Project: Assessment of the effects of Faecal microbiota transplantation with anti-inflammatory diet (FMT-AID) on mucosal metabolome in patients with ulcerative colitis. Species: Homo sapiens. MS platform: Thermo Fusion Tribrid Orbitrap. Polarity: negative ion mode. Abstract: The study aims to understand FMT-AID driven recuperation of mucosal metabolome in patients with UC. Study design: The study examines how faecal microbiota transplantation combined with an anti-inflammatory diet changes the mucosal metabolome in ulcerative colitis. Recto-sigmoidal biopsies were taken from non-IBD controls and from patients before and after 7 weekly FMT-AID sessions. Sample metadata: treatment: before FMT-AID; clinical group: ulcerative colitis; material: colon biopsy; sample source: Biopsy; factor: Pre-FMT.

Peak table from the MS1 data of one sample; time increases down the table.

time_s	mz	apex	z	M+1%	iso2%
7	150.983	7.7e3	-	-	-
10	138.860	9.7e3	-	-	-
10	176.952	7.3e3	-	-	-
14	89.015	1.4e4	-	-	-
14	182.900	7.1e3	-	-	-
16	174.926	1.7e4	-	-	-
16	218.854	1.2e4	-	-	-
16	130.936	1.1e4	-	-	-
16	152.925	9.8e3	-	-	-
16	490.818	8.6e3	-	-	-
16	221.030	8.2e3	-	-	-
16	154.975	7.9e3	-	-	-
16	392.870	7.3e3	-	-	-
17	163.897	3.2e4	-	-	-
17	328.904	2.7e4	-	-	-
17	119.907	1.8e4	-	-	-
17	241.892	1.1e4	-	-	-
17	165.894	1.1e4	-	-	-
17	427.859	7.5e3	-	-	-
19	129.936	8.9e4	-	-	-
19	101.941	1.1e4	-	-	-
19	385.868	1.1e4	-	-	-
19	194.906	1.1e4	-	-	-
19	116.943	9.9e3	-	-	-
19	117.919	8.1e3	-	-	-
19	150.934	7.9e3	-	-	-
19	193.932	7.9e3	-	-	-
19	75.001	7.3e3	-	-	-
19	106.023	7.2e3	-	-	-
21	236.930	4.9e4	-	-	-
21	311.834	2.1e4	-	-	-
21	237.930	1.9e4	-	-	-
21	89.034	1.1e4	-	-	-
21	350.859	1.1e4	-	-	-
21	492.805	1.0e4	-	-	-
21	416.847	8.4e3	-	-	-
21	216.854	8.1e3	-	-	-
21	387.834	7.9e3	-	-	-
21	209.919	7.9e3	-	-	-
21	108.935	7.7e3	-	-	-
21	340.860	7.4e3	-	-	-
21	169.051	7.3e3	-	-	-
21	157.931	7.2e3	-	-	-
21	320.864	7.1e3	-	-	-
21	259.856	6.8e3	-	-	-
23	352.854	7.0e4	-	-	-
23	309.857	4.5e4	-	-	-
23	371.901	4.5e4	-	-	-
23	307.891	4.4e4	-	-	-
23	365.884	4.4e4	-	-	-
23	91.005	4.0e4	-	-	-
23	91.013	3.9e4	-	-	-
23	356.831	3.4e4	-	-	-
23	240.903	1.7e4	-	-	-
23	421.884	1.5e4	-	-	-
23	116.931	1.4e4	-	-	-
23	257.857	1.3e4	-	-	-
23	443.866	1.1e4	-	-	-
23	247.924	1.0e4	-	-	-
23	90.996	1.0e4	-	-	-
23	136.894	9.4e3	-	-	-
23	359.853	8.9e3	-	-	-
23	278.853	8.6e3	-	-	-
23	98.939	8.6e3	-	-	-
23	100.926	8.0e3	-	-	-
23	314.874	7.2e3	-	-	-
24	114.934	8.9e4	-	-	-
24	261.851	6.1e4	-	-	-
24	353.896	5.0e4	-	-	-
24	241.883	4.9e4	-	-	-
24	184.916	4.6e4	-	-	-
24	275.919	3.9e4	-	-	-
24	246.887	3.6e4	-	-	-
24	420.841	3.0e4	-	-	-
24	209.927	2.6e4	-	-	-
24	101.934	2.5e4	-	-	-
24	424.818	2.3e4	-	-	-
24	329.839	1.9e4	-	-	-
24	130.944	1.9e4	-	-	-
24	311.852	1.7e4	-	-	-
24	348.859	1.7e4	-	-	-
24	390.875	1.7e4	-	-	-
24	324.859	1.3e4	-	-	-
24	357.873	1.2e4	-	-	-
24	337.889	1.1e4	-	-	-
24	209.935	1.0e4	-	-	-
24	142.929	9.7e3	-	-	-
24	297.901	9.3e3	-	-	-
24	262.851	9.3e3	-	-	-
24	439.888	8.6e3	-	-	-
24	342.855	7.5e3	-	-	-
24	536.823	7.1e3	-	-	-
24	235.932	6.9e3	-	-	-
26	118.927	5.3e4	-	-	-
26	99.926	4.9e4	-	-	-
26	134.894	3.9e4	-	-	-
26	291.884	2.7e4	-	-	-
26	145.923	2.0e4	-	-	-
26	160.935	1.6e4	-	-	-
26	116.914	1.3e4	-	-	-
